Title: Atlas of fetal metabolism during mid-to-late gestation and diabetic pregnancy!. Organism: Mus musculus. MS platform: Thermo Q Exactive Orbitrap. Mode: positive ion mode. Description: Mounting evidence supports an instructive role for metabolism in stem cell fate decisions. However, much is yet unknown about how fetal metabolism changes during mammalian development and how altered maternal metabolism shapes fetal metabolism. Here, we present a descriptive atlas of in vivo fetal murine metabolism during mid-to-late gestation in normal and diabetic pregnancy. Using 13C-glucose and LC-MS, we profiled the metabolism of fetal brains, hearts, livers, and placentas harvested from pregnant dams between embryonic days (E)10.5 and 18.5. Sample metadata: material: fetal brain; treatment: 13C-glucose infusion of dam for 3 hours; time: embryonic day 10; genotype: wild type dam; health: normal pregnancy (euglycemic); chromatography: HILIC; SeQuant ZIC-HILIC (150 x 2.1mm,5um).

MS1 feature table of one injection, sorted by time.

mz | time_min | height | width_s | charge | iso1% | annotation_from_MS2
362.289 | 1.64 | 3.8e5 | 14 | - | - |
285.205 | 1.64 | 3.7e5 | 17 | - | - |
557.503 | 1.64 | 3.6e5 | 31 | - | - |
133.101 | 1.64 | 3.5e5 | 22 | - | - |
394.352 | 1.64 | 3.5e5 | 28 | - | - |
357.299 | 1.64 | 3.1e5 | 23 | - | - |
400.305 | 1.64 | 3.1e5 | 17 | - | - |
392.336 | 1.64 | 3.1e5 | 28 | - | - |
292.284 | 1.64 | 3.1e5 | 17 | - | - |
254.248 | 1.64 | 2.9e5 | 23 | - | - |
304.248 | 1.64 | 2.9e5 | 22 | - | - |
316.320 | 1.69 | 1.1e7 | 26 | 1 | 23 | C19H42NO2+
296.258 | 1.69 | 5.8e6 | 23 | 1 | 18 |
316.284 | 1.69 | 5.1e6 | 20 | 1 | 19 |
314.268 | 1.69 | 3.5e6 | 23 | 1 | 19 |
294.242 | 1.69 | 3.0e6 | 23 | 1 | 21 |
265.252 | 1.69 | 2.8e6 | 31 | - | - |
509.503 | 1.69 | 2.4e6 | 23 | 1 | 30 |
420.201 | 1.69 | 2.1e6 | 23 | 1 | 27 |
228.232 | 1.69 | 2.0e6 | 26 | - | - |
282.232 | 1.69 | 1.8e6 | 17 | - | - |
283.117 | 1.69 | 1.6e6 | 23 | 1 | 12 |
310.237 | 1.69 | 1.4e6 | 20 | 1 | 14 |
403.175 | 1.69 | 1.3e6 | 23 | - | - |
563.513 | 1.69 | 1.2e6 | 25 | - | - |
219.187 | 1.69 | 1.1e6 | 14 | - | - |
280.313 | 1.69 | 1.1e6 | 31 | 1 | 20 |
481.472 | 1.69 | 1.1e6 | 17 | - | - |
282.342 | 1.69 | 1.0e6 | 28 | - | - |
324.237 | 1.69 | 7.7e5 | 14 | - | - |
297.242 | 1.69 | 6.7e5 | 23 | - | - |
198.185 | 1.69 | 6.7e5 | 25 | - | - |
404.178 | 1.69 | 6.6e5 | 14 | - | - |
540.554 | 1.69 | 6.4e5 | 23 | - | - |
270.242 | 1.69 | 6.3e5 | 23 | - | - |
272.185 | 1.69 | 6.1e5 | 14 | - | - |
280.209 | 1.69 | 5.5e5 | 23 | - | - |
313.143 | 1.69 | 5.4e5 | 80 | - | - |
249.169 | 1.69 | 5.4e5 | 17 | - | - |
308.221 | 1.69 | 5.0e5 | 17 | - | - |
307.237 | 1.69 | 4.6e5 | 12 | - | - |
191.164 | 1.69 | 4.6e5 | 17 | - | - |
418.185 | 1.69 | 4.3e5 | 20 | - | - |
121.064 | 1.69 | 4.2e5 | 17 | - | - |
442.337 | 1.69 | 4.0e5 | 23 | - | - |
368.300 | 1.69 | 3.6e5 | 23 | - | - |
295.226 | 1.69 | 3.3e5 | 14 | - | - |
91.287 | 1.69 | 3.1e5 | 20 | - | - |
507.488 | 1.69 | 3.0e5 | 17 | - | - |
338.266 | 1.69 | 2.9e5 | 20 | - | - |
337.200 | 1.69 | 2.9e5 | 31 | - | - |
288.289 | 1.74 | 3.9e7 | 26 | 1 | 18 |
419.169 | 1.74 | 3.7e6 | 17 | 1 | 24 | C22H27O8+
282.325 | 1.74 | 2.4e6 | 20 | - | - |
251.185 | 1.74 | 2.2e6 | 17 | - | - |
436.196 | 1.74 | 2.0e6 | 20 | 1 | 27 |
496.339 | 1.74 | 1.7e6 | 20 | 1 | 24 |
312.253 | 1.74 | 1.7e6 | 23 | 1 | 20 |
511.519 | 1.74 | 1.6e6 | 26 | - | - |
401.159 | 1.74 | 1.3e6 | 17 | 1 | 17 |
200.201 | 1.74 | 1.1e6 | 20 | - | - |
328.247 | 1.74 | 1.0e6 | 20 | - | - |
280.214 | 1.74 | 9.3e5 | 31 | - | - |
292.226 | 1.74 | 9.3e5 | 23 | 1 | 33 |
309.226 | 1.74 | 8.2e5 | 14 | - | - |
358.367 | 1.74 | 7.9e5 | 26 | - | - |
326.253 | 1.74 | 7.8e5 | 17 | - | - |
524.370 | 1.74 | 7.8e5 | 23 | - | - |
563.683 | 1.74 | 7.6e5 | 23 | - | - |
296.185 | 1.74 | 6.6e5 | 17 | - | - |
330.336 | 1.74 | 6.3e5 | 23 | - | - |
348.310 | 1.74 | 5.7e5 | 61 | - | - |
266.196 | 1.74 | 5.6e5 | 20 | - | - |
242.175 | 1.74 | 5.2e5 | 31 | - | - |
279.093 | 1.74 | 4.9e5 | 12 | - | - |
564.400 | 1.74 | 4.1e5 | 20 | - | - |
292.239 | 1.74 | 3.7e5 | 17 | - | - |
246.169 | 1.74 | 3.5e5 | 20 | - | - |
255.159 | 1.74 | 3.4e5 | 17 | - | - |
119.048 | 1.74 | 3.2e5 | 20 | - | - |
352.245 | 1.74 | 3.0e5 | 17 | - | - |
522.355 | 1.74 | 3.0e5 | 17 | - | - |
228.195 | 1.74 | 2.9e5 | 20 | - | - |
163.133 | 1.79 | 6.7e6 | 14 | 1 | 8 |
258.279 | 1.79 | 6.6e6 | 17 | 1 | 17 |
282.400 | 1.79 | 2.5e6 | 34 | - | - |
282.223 | 1.79 | 2.3e6 | 28 | 1 | 28 |
180.159 | 1.79 | 1.8e6 | 14 | - | - |
282.248 | 1.79 | 1.1e6 | 31 | - | - |
276.232 | 1.79 | 8.8e5 | 20 | - | - |
330.263 | 1.79 | 8.0e5 | 26 | - | - |
123.080 | 1.79 | 4.3e5 | 17 | - | - |
191.128 | 1.79 | 4.2e5 | 14 | - | - |
520.339 | 1.79 | 3.8e5 | 20 | - | - |
214.180 | 1.79 | 3.7e5 | 14 | - | - |
227.164 | 1.79 | 3.6e5 | 17 | - | - |
279.232 | 1.79 | 2.9e5 | 23 | - | - |
200.164 | 1.79 | 2.7e5 | 17 | - | - |
115.075 | 1.79 | 2.7e5 | 14 | - | - |
230.248 | 1.84 | 1.5e7 | 17 | 1 | 14 |
171.149 | 1.84 | 1.7e6 | 17 | - | - |
301.284 | 1.84 | 1.4e6 | 14 | - | - |
186.149 | 1.84 | 1.2e6 | 12 | - | - |
212.164 | 1.84 | 8.0e5 | 20 | - | - |
360.201 | 1.84 | 7.7e5 | 12 | - | - |
264.209 | 1.84 | 5.1e5 | 14 | - | - |
300.289 | 1.84 | 4.8e5 | 34 | - | - |
155.106 | 1.84 | 4.5e5 | 26 | - | - |
244.191 | 1.84 | 4.5e5 | 20 | - | - |
469.174 | 1.84 | 4.3e5 | 12 | - | - |
215.127 | 1.84 | 4.2e5 | 14 | - | - |
262.164 | 1.84 | 3.7e5 | 14 | - | - |
109.101 | 1.84 | 3.5e5 | 29 | - | - |
224.164 | 1.84 | 3.5e5 | 12 | - | - |
181.122 | 1.84 | 3.5e5 | 17 | - | - |
199.133 | 1.84 | 3.1e5 | 14 | - | - |
210.148 | 1.84 | 2.9e5 | 12 | - | - |
241.191 | 1.88 | 8.3e6 | 12 | 1 | 12 |
135.101 | 1.88 | 4.3e6 | 14 | - | - |
172.133 | 1.88 | 3.2e6 | 20 | 1 | 13 |
229.191 | 1.88 | 3.1e6 | 11 | 1 | 12 |
193.143 | 1.88 | 1.3e6 | 12 | - | - |
343.295 | 1.88 | 9.7e5 | 14 | - | - |
170.154 | 1.88 | 9.1e5 | 14 | - | - |
210.170 | 1.88 | 7.0e5 | 12 | - | - |
188.164 | 1.88 | 5.1e5 | 11 | - | - |
344.227 | 1.88 | 4.4e5 | 8 | - | - |
283.233 | 1.88 | 4.0e5 | 49 | - | - |
190.144 | 1.93 | 1.4e6 | 11 | - | - |
215.175 | 1.93 | 1.2e6 | 8 | - | - |
221.169 | 1.93 | 1.2e6 | 20 | 2 | 30 |
152.128 | 1.93 | 9.8e5 | 20 | - | - |
285.289 | 1.93 | 8.9e5 | 43 | 1 | 24 |
434.180 | 1.93 | 5.7e5 | 20 | - | - |
185.117 | 1.93 | 5.6e5 | 14 | - | - |
158.117 | 1.93 | 4.4e5 | 23 | - | - |
192.159 | 1.98 | 2.4e8 | 11 | 1 | 10 | Triisopropanolamine, C9H21NO3 [M+H]+
201.159 | 1.98 | 1.1e8 | 8 | 1 | 11 |
184.133 | 1.98 | 8.3e6 | 8 | - | - | C10H18NO2+
256.130 | 1.98 | 6.0e6 | 11 | 1 | 9 |
302.195 | 1.98 | 4.8e6 | 11 | - | - | C15H28NO5+
223.141 | 1.98 | 3.1e6 | 8 | - | - |
174.149 | 1.98 | 3.0e6 | 11 | 1 | 9 |
156.138 | 1.98 | 1.6e6 | 11 | - | - |
88.075 | 1.98 | 8.4e5 | 8 | - | - |
202.144 | 1.98 | 6.7e5 | 11 | - | - |
143.106 | 1.98 | 5.5e5 | 24 | - | - |
218.138 | 1.98 | 5.3e5 | 11 | - | - |
167.106 | 1.98 | 5.0e5 | 17 | - | - |
142.122 | 1.98 | 4.9e5 | 49 | - | - |
193.156 | 1.98 | 4.7e5 | 8 | - | - |
216.159 | 1.98 | 4.6e5 | 14 | - | - |
139.111 | 1.98 | 4.0e5 | 11 | - | - |
198.149 | 1.98 | 4.0e5 | 20 | - | - |
204.123 | 1.98 | 3.9e5 | 17 | - | - |
244.154 | 1.98 | 3.4e5 | 8 | - | - |
171.101 | 1.98 | 3.2e5 | 41 | - | - |
218.156 | 1.98 | 3.2e5 | 8 | - | - |
238.120 | 1.98 | 2.8e5 | 23 | - | - |
183.101 | 1.98 | 2.8e5 | 17 | - | - |
187.144 | 2.02 | 1.8e6 | 21 | 1 | 10 | C9H19N2O2+
200.145 | 2.02 | 1.3e6 | 24 | - | - |
247.166 | 2.02 | 1.3e6 | 11 | - | - |
282.216 | 2.02 | 4.2e5 | 15 | - | - |
381.297 | 2.07 | 1.5e6 | 43 | 1 | 20 |
304.260 | 2.07 | 8.9e5 | 38 | 1 | 20 |
114.092 | 2.07 | 8.3e5 | 27 | - | - |
327.336 | 2.07 | 8.3e5 | 67 | 1 | 19 |
385.342 | 2.07 | 4.6e5 | 49 | 1 | 27 |
353.266 | 2.07 | 3.3e5 | 44 | - | - |
640.587 | 2.07 | 3.1e5 | 49 | 1 | 54 |
192.127 | 2.17 | 2.8e5 | 27 | - | - |
198.052 | 2.23 | 5.4e6 | 22 | 1 | 5 | C5H13NO5P+
181.026 | 2.23 | 3.2e6 | 22 | 1 | 6 | C5H10O5P+
222.052 | 2.23 | 4.1e5 | 25 | - | - |
462.297 | 2.23 | 3.9e5 | 16 | 1 | 30 |
313.321 | 2.23 | 3.7e5 | 74 | 1 | 22 |
173.128 | 2.23 | 3.3e5 | 28 | - | - |
206.138 | 2.23 | 2.8e5 | 28 | - | - |
170.117 | 2.28 | 9.5e5 | 59 | - | - |
208.154 | 2.28 | 6.3e5 | 41 | - | - |
342.311 | 2.28 | 3.2e5 | 55 | - | - |
298.096 | 2.33 | 1.1e6 | 38 | 1 | 18 |
120.056 | 2.38 | 4.9e5 | 19 | - | - |
202.180 | 2.48 | 2.9e6 | 37 | 1 | 12 | 4-Hydroxy-1-(2-hydroxyethyl)-2,2,6,6-tetramethylpiperidine, C11H23NO2 [M+H]+
244.263 | 2.48 | 5.1e5 | 63 | 1 | 17 |
282.328 | 2.48 | 3.6e5 | 22 | - | - |
223.117 | 2.48 | 2.9e5 | 47 | - | - |
123.055 | 2.54 | 4.1e6 | 25 | 1 | 7 | C6H6N2O [M+H]+
144.982 | 2.59 | 2.4e6 | 31 | 1 | 4 |
233.914 | 2.59 | 2.9e5 | 19 | - | - |
235.913 | 2.59 | 2.9e5 | 19 | - | - |
188.128 | 2.70 | 1.4e6 | 56 | - | - |
153.066 | 2.70 | 6.7e5 | 34 | 1 | 8 |
234.077 | 2.85 | 7.1e5 | 191 | 1 | 8 |
232.154 | 2.96 | 3.4e6 | 47 | 1 | 18 | C11H22NO4+
156.102 | 3.01 | 3.0e5 | 57 | 1 | 9 |
174.112 | 3.17 | 5.1e5 | 54 | 1 | 8 |
268.104 | 3.43 | 1.5e6 | 38 | 1 | 18 | C10H14N5O4+
220.118 | 3.48 | 7.4e6 | 54 | 1 | 10 | pantothenic acid, C9H17NO5 [M+H]+
242.100 | 3.48 | 6.8e5 | 48 | 1 | 9 |
134.027 | 3.54 | 3.6e5 | 39 | 1 | 5 |
136.062 | 3.70 | 4.4e6 | 32 | 1 | 12 |
218.138 | 3.70 | 5.2e5 | 51 | 1 | 20 |
210.133 | 3.75 | 8.7e5 | 38 | 1 | 9 |
114.066 | 3.91 | 1.9e6 | 35 | 1 | 4 |
132.066 | 3.91 | 6.2e5 | 45 | 1 | 7 | C5H10NO3+
158.117 | 3.97 | 6.3e5 | 38 | 1 | 8 | C8H16NO2+
166.086 | 4.07 | 1.7e7 | 25 | 1 | 15 | C9H12NO2+
120.081 | 4.07 | 1.9e6 | 28 | 1 | 8 | C8H10N+
184.118 | 4.12 | 8.0e5 | 35 | 1 | 7 | C6H18NO5+
88.076 | 4.18 | 8.9e5 | 9 | 1 | 7 |
189.073 | 4.18 | 6.2e5 | 32 | 1 | 6 |
119.070 | 4.18 | 3.3e5 | 26 | 1 | 6 |
137.081 | 4.23 | 4.1e6 | 26 | 1 | 5 |
154.107 | 4.23 | 1.4e6 | 26 | 1 | 5 |
362.085 | 4.34 | 3.4e5 | 39 | 1 | 23 |
228.097 | 4.39 | 3.5e5 | 33 | 1 | 15 |
144.102 | 4.45 | 1.8e6 | 33 | 1 | 7 | C7H14NO2+
343.189 | 4.45 | 3.4e5 | 52 | 1 | 14 |
132.102 | 4.50 | 2.1e7 | 26 | - | - |
209.092 | 4.55 | 7.6e5 | 29 | 1 | 10 | Kynurenine, C10H12N2O3 [M+H]+
162.076 | 4.55 | 4.4e5 | 36 | 1 | 16 | Glutamic acid gamma methyl ester, C6H11NO4 [M+H]+
204.123 | 4.61 | 2.0e7 | 36 | 1 | 15 | C9H18NO4+
121.072 | 4.61 | 2.5e6 | 22 | 1 | 12 |
132.143 | 4.66 | 3.0e5 | 13 | - | - |
133.105 | 4.72 | 1.6e6 | 45 | 1 | 3 |
86.097 | 4.72 | 7.4e5 | 45 | 1 | 7 |
132.061 | 4.77 | 2.7e5 | 29 | 1 | 7 |
118.052 | 4.82 | 1.2e6 | 29 | 1 | 5 |
118.101 | 4.82 | 9.1e5 | 25 | 1 | 5 |
118.082 | 4.82 | 5.8e5 | 32 | 1 | 4 |
118.086 | 4.88 | 8.7e7 | 32 | 1 | 0 |
119.090 | 4.88 | 4.9e6 | 32 | 1 | 2 |
112.051 | 4.88 | 5.4e5 | 32 | 1 | 9 |
248.149 | 4.93 | 1.1e6 | 35 | 1 | 14 | CAR 4:0;O, C11H21NO5 [M+H]+
118.120 | 4.93 | 9.9e5 | 19 | 1 | 6 |
118.073 | 4.93 | 9.7e5 | 22 | 1 | 6 |
119.083 | 4.93 | 3.2e5 | 32 | 1 | 8 |
150.058 | 4.98 | 1.8e7 | 32 | 1 | 0 | Methionine, C5H11NO2S [M+H]+
133.032 | 4.98 | 1.3e6 | 26 | 1 | 7 |
151.061 | 4.98 | 1.2e6 | 32 | 1 | 3 |
118.121 | 5.03 | 6.9e5 | 19 | - | - |
118.053 | 5.03 | 5.8e5 | 35 | 1 | 6 |
118.072 | 5.09 | 6.2e5 | 16 | - | - |
205.097 | 5.14 | 2.2e6 | 29 | 1 | 12 | C11H13N2O2+
188.070 | 5.14 | 9.2e5 | 29 | 1 | 13 |
134.117 | 5.20 | 2.5e6 | 29 | 1 | 6 |
148.060 | 5.20 | 8.6e5 | 32 | 1 | 7 |
361.145 | 5.20 | 2.8e5 | 32 | 1 | 12 |
138.055 | 5.25 | 1.0e6 | 26 | 1 | 7 | C7H8NO2+
315.158 | 5.25 | 3.7e5 | 63 | 1 | 11 |
350.102 | 5.30 | 1.5e6 | 16 | 1 | 11 |
332.146 | 5.30 | 6.7e5 | 16 | 1 | 12 |
405.141 | 5.30 | 5.3e5 | 16 | 1 | 20 |
304.115 | 5.36 | 1.4e6 | 22 | 1 | 10 |
401.096 | 5.36 | 1.3e6 | 16 | 1 | 10 |
223.034 | 5.36 | 1.3e6 | 35 | 1 | 6 |
157.061 | 5.36 | 4.6e5 | 29 | 1 | 6 |
201.052 | 5.41 | 1.1e7 | 28 | 1 | 6 |
423.078 | 5.41 | 1.1e6 | 25 | 1 | 11 |
218.078 | 5.41 | 6.9e5 | 28 | 1 | 6 |
434.121 | 5.41 | 5.0e5 | 31 | 1 | 14 |
244.092 | 5.41 | 3.6e5 | 28 | 1 | 12 |
190.107 | 5.41 | 3.4e5 | 243 | - | - | C8H16NO4+
148.097 | 5.46 | 1.1e6 | 28 | 1 | 6 |
72.081 | 5.46 | 4.0e5 | 9 | - | - |
212.095 | 5.51 | 2.4e7 | 54 | 1 | 7 | C7H18NO4S+
318.130 | 5.51 | 5.0e6 | 19 | 1 | 11 |
104.071 | 5.51 | 1.5e6 | 234 | - | - | C4H10NO2+
171.113 | 5.56 | 1.3e6 | 153 | - | - | C8H15N2O2+
329.173 | 5.56 | 6.3e5 | 22 | 1 | 11 |
330.130 | 5.56 | 3.5e5 | 19 | 1 | 13 |
130.086 | 5.62 | 1.5e6 | 22 | 1 | 9 | C6H12NO2+
72.081 | 5.62 | 7.7e5 | 19 | 1 | 5 |
194.084 | 5.62 | 5.0e5 | 249 | - | - |
378.132 | 5.62 | 2.7e5 | 28 | 1 | 19 |
118.100 | 5.62 | 2.7e5 | 19 | - | - |
152.056 | 5.67 | 4.6e5 | 25 | 1 | 11 |
116.071 | 5.72 | 3.7e7 | 9 | - | - |
316.115 | 5.72 | 7.9e5 | 16 | 1 | 11 |
116.055 | 5.83 | 4.5e5 | 16 | - | - |
327.158 | 5.88 | 2.1e6 | 34 | 1 | 13 |
170.092 | 5.88 | 1.6e6 | 50 | 1 | 8 | C7H12N3O2+
116.066 | 5.88 | 1.1e6 | 15 | - | - |
116.065 | 5.88 | 5.5e5 | 15 | - | - |
116.053 | 5.88 | 3.6e5 | 28 | - | - |
116.078 | 5.88 | 3.2e5 | 28 | - | - |
116.071 | 5.93 | 1.4e8 | 28 | 1 | 5 |
117.074 | 5.93 | 9.6e6 | 15 | 1 | 7 |
231.133 | 5.93 | 2.8e6 | 22 | 1 | 12 | C10H19N2O4+
70.066 | 5.93 | 9.1e5 | 25 | 1 | 7 |
189.123 | 5.93 | 2.8e5 | 28 | 1 | 10 |
116.068 | 5.98 | 1.9e6 | 28 | - | - |
116.057 | 5.98 | 8.9e5 | 31 | 1 | 6 |
117.068 | 5.98 | 5.4e5 | 22 | - | - |
138.052 | 5.98 | 4.6e5 | 22 | - | - |
116.037 | 6.03 | 1.8e6 | 28 | 1 | 6 |
116.067 | 6.03 | 1.3e6 | 31 | 1 | 7 |
116.084 | 6.03 | 1.1e6 | 25 | 1 | 7 |
116.059 | 6.03 | 5.1e5 | 35 | 1 | 11 |
116.105 | 6.03 | 4.7e5 | 28 | 1 | 7 |
122.081 | 6.08 | 1.5e6 | 9 | 1 | 8 |
160.133 | 6.14 | 1.0e7 | 9 | - | - |
162.057 | 6.14 | 7.4e5 | 26 | - | - |
116.086 | 6.14 | 3.6e5 | 35 | - | - |
143.081 | 6.14 | 3.2e5 | 28 | - | - |
182.081 | 6.19 | 3.3e6 | 32 | 1 | 9 | Tyrosine, C9H11NO3 [M+H]+
162.106 | 6.19 | 9.1e5 | 22 | - | - |
162.105 | 6.19 | 6.1e5 | 22 | - | - |
122.081 | 6.24 | 2.9e6 | 19 | 1 | 4 |
162.089 | 6.24 | 6.7e5 | 19 | 1 | 8 |
133.061 | 6.24 | 6.2e5 | 28 | 1 | 5 |
333.168 | 6.24 | 4.6e5 | 22 | 1 | 10 |
116.038 | 6.24 | 3.8e5 | 16 | - | - |
162.112 | 6.29 | 9.2e7 | 26 | 1 | 8 | C7H16NO3+
160.133 | 6.29 | 1.8e7 | 19 | 1 | 8 |
163.109 | 6.29 | 3.3e5 | 26 | - | - |
146.117 | 6.35 | 3.5e6 | 22 | 1 | 7 | C7H16NO2+
162.058 | 6.35 | 6.0e5 | 23 | 1 | 9 |
162.168 | 6.35 | 5.8e5 | 19 | 1 | 8 |
166.053 | 6.40 | 1.2e6 | 23 | 1 | 6 | Methionine sulfoxide, C5H11NO3S [M+H]+
260.073 | 6.40 | 6.3e5 | 23 | 1 | 7 |
162.091 | 6.40 | 6.1e5 | 13 | 1 | 8 |
175.107 | 6.46 | 3.1e6 | 23 | 1 | 7 |
104.071 | 6.51 | 1.8e6 | 39 | 1 | 5 | C4H10NO2+
284.133 | 6.51 | 4.5e5 | 33 | 1 | 10 |
205.068 | 6.68 | 7.1e5 | 13 | 1 | 10 |
239.139 | 6.68 | 5.3e5 | 65 | - | - | C12H19N2O3+
220.081 | 6.68 | 5.2e5 | 33 | 1 | 8 |
238.092 | 6.68 | 2.8e5 | 30 | - | - |
183.086 | 6.74 | 1.3e6 | 20 | 1 | 8 |
247.057 | 6.74 | 6.4e5 | 16 | 1 | 7 |
168.077 | 6.74 | 5.0e5 | 13 | 1 | 7 |
199.036 | 6.74 | 3.9e5 | 13 | - | - |
200.113 | 6.74 | 3.7e5 | 20 | 1 | 8 |
349.117 | 6.79 | 5.0e5 | 20 | 1 | 15 |
158.154 | 6.84 | 3.7e5 | 23 | 1 | 10 |
79.229 | 6.90 | 2.7e5 | 13 | - | - |
102.055 | 6.95 | 6.0e5 | 10 | - | - |
713.065 | 7.00 | 8.1e6 | 19 | 1 | 8 |
711.069 | 7.00 | 6.7e6 | 19 | 1 | 9 |
717.059 | 7.00 | 3.8e6 | 19 | 1 | 6 |
709.071 | 7.00 | 3.4e6 | 19 | 1 | 7 |
707.075 | 7.00 | 8.4e5 | 19 | 1 | 6 |
338.049 | 7.00 | 7.0e5 | 19 | - | - |
721.054 | 7.00 | 5.6e5 | 19 | - | - |
340.047 | 7.00 | 5.4e5 | 19 | - | - |
716.060 | 7.00 | 5.1e5 | 19 | - | - |
79.229 | 7.00 | 4.4e5 | 13 | - | - |
446.053 | 7.00 | 4.0e5 | 19 | - | - |
336.052 | 7.00 | 3.9e5 | 19 | - | - |
499.056 | 7.00 | 3.8e5 | 19 | - | - |
79.007 | 7.00 | 3.7e5 | 16 | - | - |
79.451 | 7.00 | 3.6e5 | 19 | - | - |
444.056 | 7.00 | 3.4e5 | 19 | - | - |
74.061 | 7.00 | 3.1e5 | 13 | - | - |
177.043 | 7.00 | 2.7e5 | 19 | - | - |
501.053 | 7.00 | 2.7e5 | 19 | - | - |
285.046 | 7.00 | 2.7e5 | 16 | - | - |
132.065 | 7.06 | 9.9e5 | 16 | - | - |
497.059 | 7.06 | 3.0e5 | 19 | - | - |
120.066 | 7.11 | 1.5e7 | 19 | 1 | 4 | C4H10NO3+
214.091 | 7.11 | 1.4e6 | 46 | 1 | 7 |
102.055 | 7.11 | 1.0e6 | 16 | 1 | 4 |
179.055 | 7.11 | 9.5e5 | 10 | - | - |
383.086 | 7.11 | 4.6e5 | 13 | 1 | 20 |
258.166 | 7.11 | 3.5e5 | 22 | - | - |
135.066 | 7.11 | 2.8e5 | 22 | - | - |
258.110 | 7.16 | 2.0e8 | 19 | 1 | 9 | C8H21NO6P+
362.083 | 7.16 | 3.4e6 | 13 | 1 | 10 |
361.087 | 7.16 | 8.8e5 | 13 | - | - |
284.106 | 7.16 | 8.7e5 | 19 | 1 | 12 |
440.060 | 7.16 | 6.6e5 | 13 | 1 | 16 |
259.107 | 7.16 | 6.5e5 | 16 | - | - |
124.999 | 7.16 | 4.3e5 | 19 | - | - |
90.055 | 7.22 | 8.9e6 | 25 | 1 | 12 |
336.087 | 7.22 | 3.0e6 | 16 | 1 | 8 |
132.067 | 7.22 | 2.9e6 | 13 | 1 | 12 |
132.036 | 7.22 | 1.7e6 | 22 | 1 | 6 |
133.074 | 7.22 | 1.7e6 | 10 | - | - |
258.063 | 7.22 | 1.2e6 | 22 | 1 | 8 |
258.001 | 7.22 | 1.1e6 | 23 | 1 | 8 |
280.091 | 7.22 | 7.6e5 | 13 | - | - |
148.004 | 7.22 | 5.0e5 | 41 | - | - |
132.115 | 7.22 | 4.5e5 | 16 | - | - |
262.103 | 7.22 | 4.1e5 | 13 | - | - |
170.057 | 7.22 | 3.6e5 | 26 | - | - |
132.093 | 7.27 | 2.3e6 | 22 | 1 | 5 |
263.146 | 7.27 | 1.0e6 | 16 | - | - |
389.179 | 7.27 | 9.0e5 | 13 | - | - |
343.164 | 7.27 | 6.6e5 | 19 | - | - |
132.087 | 7.27 | 4.2e5 | 19 | - | - |
132.077 | 7.33 | 2.3e8 | 22 | 1 | 0 |
133.080 | 7.33 | 1.1e7 | 22 | 1 | 2 |
133.074 | 7.33 | 2.5e6 | 16 | 1 | 5 |
93.065 | 7.33 | 2.3e6 | 25 | - | - |
215.069 | 7.33 | 1.3e6 | 16 | 1 | 12 |
118.086 | 7.33 | 9.3e5 | 737 | - | - | C5H12NO2+
282.278 | 7.33 | 8.5e5 | 12 | 1 | 17 |
